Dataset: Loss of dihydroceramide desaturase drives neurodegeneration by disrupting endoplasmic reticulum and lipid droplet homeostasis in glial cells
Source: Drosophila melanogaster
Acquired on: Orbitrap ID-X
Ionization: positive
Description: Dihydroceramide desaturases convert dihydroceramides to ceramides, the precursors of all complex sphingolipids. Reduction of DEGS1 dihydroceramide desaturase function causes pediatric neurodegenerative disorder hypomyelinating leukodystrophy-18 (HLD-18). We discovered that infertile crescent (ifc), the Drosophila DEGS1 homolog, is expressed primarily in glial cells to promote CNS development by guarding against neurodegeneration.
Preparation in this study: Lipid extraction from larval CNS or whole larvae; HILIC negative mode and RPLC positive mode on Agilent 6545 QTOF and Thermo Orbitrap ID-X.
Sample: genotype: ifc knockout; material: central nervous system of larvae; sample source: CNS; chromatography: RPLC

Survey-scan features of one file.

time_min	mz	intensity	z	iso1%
13.14	462.845	1.2e5	-	-
13.14	698.499	1.1e5	1	48
13.14	740.546	9.1e4	1	48
13.14	412.873	4.0e4	-	-
13.15	736.491	7.3e4	1	44
13.15	547.823	4.1e4	-	-
13.15	670.468	4.1e4	1	67
13.16	456.837	4.2e4	-	-
13.19	736.512	1.1e5	1	43
13.19	547.472	6.1e4	1	39
13.21	780.478	8.1e4	1	45
13.21	304.888	5.6e4	-	-
13.21	224.907	5.1e4	-	-
13.21	541.806	4.2e4	-	-
13.24	760.503	6.5e4	-	-
13.24	434.855	5.4e4	-	-
13.28	787.596	1.6e5	1	52
13.28	660.460	7.1e4	-	-
13.29	376.313	1.1e5	2	60
13.30	573.488	1.9e5	1	42
13.30	833.517	1.9e5	-	-
13.30	856.502	1.1e5	1	29
13.30	879.578	7.4e4	1	27
13.30	877.481	7.2e4	1	50
13.33	855.499	2.0e5	-	-
13.33	878.575	1.4e5	-	-
13.33	834.521	9.3e4	-	-
13.33	1031.463	5.1e4	1	51
13.33	1053.444	5.0e4	1	58
13.35	750.558	9.9e4	1	53
13.35	708.511	5.3e4	-	-
13.36	242.917	2.3e5	-	-
13.36	764.574	5.3e4	-	-
13.39	716.522	5.0e4	-	-
13.42	776.520	9.0e4	-	-
13.44	766.562	7.3e4	1	55
13.45	724.515	1.1e5	1	46
13.45	696.483	4.8e4	1	42
13.46	327.895	8.7e4	-	-
13.46	777.523	4.2e4	1	27
13.55	1101.442	3.9e4	1	59
13.55	859.533	2.7e5	1	51
13.55	904.591	2.4e5	1	54
13.55	903.497	1.3e5	1	47
13.55	1079.460	6.3e4	1	53
13.56	599.503	2.7e5	1	41
13.56	1057.478	9.2e4	1	46
13.56	762.528	7.1e4	1	41
13.56	574.450	5.4e4	-	-
13.56	621.497	4.6e4	1	50
13.58	679.510	2.2e5	-	-
13.60	616.497	5.2e4	-	-
13.60	547.403	5.0e4	1	45
13.60	592.461	4.8e4	-	-
13.60	680.513	4.7e4	-	-
13.60	708.457	4.7e4	1	48
13.61	529.392	8.1e4	1	29
13.67	642.210	2.3e5	1	47
13.67	670.242	6.4e4	1	53
13.69	264.899	7.3e4	-	-
13.73	726.530	1.8e5	1	46
13.73	828.476	1.4e5	1	53
13.73	653.441	8.6e4	1	47
13.74	754.562	2.4e5	1	54
13.74	829.570	1.0e5	1	61
13.74	697.479	6.6e4	-	-
13.74	960.476	6.6e4	1	48
13.74	1026.421	5.0e4	1	49
13.74	822.460	4.3e4	1	45
13.75	711.494	1.2e5	-	-
13.75	982.458	1.1e5	1	40
13.75	1004.440	9.0e4	1	49
13.79	781.557	1.7e5	-	-
13.81	253.239	7.3e4	-	-
13.81	633.497	6.9e4	-	-
13.81	782.560	5.3e4	-	-
13.81	662.476	4.4e4	1	37
13.82	1006.766	1.1e5	1	67
13.82	903.472	7.2e4	-	-
13.83	714.497	1.4e5	-	-
13.83	503.887	1.2e5	2	51
13.83	735.476	7.8e4	-	-
13.83	811.482	7.7e4	-	-
13.83	910.437	5.1e4	1	70
13.84	756.455	5.2e4	-	-
13.86	734.473	1.8e5	-	-
13.87	902.468	1.5e5	-	-
13.87	924.450	9.6e4	1	50
13.87	946.432	6.7e4	1	37
13.87	794.492	5.2e4	-	-
13.87	788.477	5.0e4	-	-
13.87	540.378	5.0e4	-	-
13.89	539.374	1.4e5	-	-
13.89	823.604	1.4e5	-	-
13.89	561.430	9.8e4	1	20
13.89	590.481	8.6e4	1	37
13.89	552.197	8.4e4	1	40
13.89	575.445	7.9e4	1	36
13.93	225.207	1.2e5	-	-
13.93	824.607	6.7e4	-	-
